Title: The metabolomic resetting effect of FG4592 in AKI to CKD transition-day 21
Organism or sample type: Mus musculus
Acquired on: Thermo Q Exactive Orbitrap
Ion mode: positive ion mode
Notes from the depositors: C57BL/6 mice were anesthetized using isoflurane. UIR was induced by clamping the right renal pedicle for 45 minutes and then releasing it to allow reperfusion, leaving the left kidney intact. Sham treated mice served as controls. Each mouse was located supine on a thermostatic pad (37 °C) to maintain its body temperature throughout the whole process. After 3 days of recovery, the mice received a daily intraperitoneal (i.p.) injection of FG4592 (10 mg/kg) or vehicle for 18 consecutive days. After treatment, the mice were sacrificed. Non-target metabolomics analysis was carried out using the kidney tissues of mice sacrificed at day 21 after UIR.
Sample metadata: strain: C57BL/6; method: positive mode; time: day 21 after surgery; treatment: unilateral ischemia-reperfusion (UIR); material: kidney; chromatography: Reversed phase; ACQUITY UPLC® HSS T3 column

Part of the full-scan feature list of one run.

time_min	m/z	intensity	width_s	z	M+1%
5.38	156.0	5.7e5	14	1	15
5.38	247.1	5.0e5	9	-	-
5.38	115.0	4.2e5	86	-	-
5.38	307.1	2.7e5	5	-	-
5.40	132.1	4.3e6	12	-	-
5.40	308.1	3.4e6	15	1	11
5.40	233.1	2.6e6	10	-	-
5.40	123.1	1.4e6	9	-	-
5.40	153.0	7.0e5	6	-	-
5.40	235.1	6.9e5	8	-	-
5.40	136.1	6.6e5	42	-	-
5.40	129.1	5.8e5	18	-	-
5.40	245.1	4.3e5	6	-	-
5.40	237.2	3.6e5	11	-	-
5.40	112.1	3.5e5	45	-	-
5.40	140.0	3.4e5	42	-	-
5.40	204.1	2.5e5	22	-	-
5.43	145.0	1.4e6	6	1	8
5.43	151.1	5.5e5	6	-	-
5.43	114.1	5.5e5	36	-	-
5.43	137.1	4.0e5	26	-	-
5.43	206.1	3.0e5	17	-	-
5.43	182.1	2.9e5	21	-	-
5.43	185.1	2.2e5	18	-	-
5.45	127.0	1.7e6	42	-	-
5.45	130.1	6.1e5	12	-	-
5.45	132.1	5.0e5	9	-	-
5.45	174.1	4.4e5	11	-	-
5.45	129.1	4.0e5	6	-	-
5.45	245.2	3.3e5	15	-	-
5.45	187.1	3.3e5	12	-	-
5.45	435.6	2.1e5	8	-	-
5.45	168.1	2.1e5	33	-	-
5.45	447.4	2.0e5	11	-	-
5.48	229.2	9.4e5	6	-	-
5.48	283.1	6.9e5	5	-	-
5.48	310.2	6.3e5	12	1	16
5.48	237.2	3.9e5	24	1	22
5.48	152.1	3.8e5	9	-	-
5.48	232.2	3.6e5	9	-	-
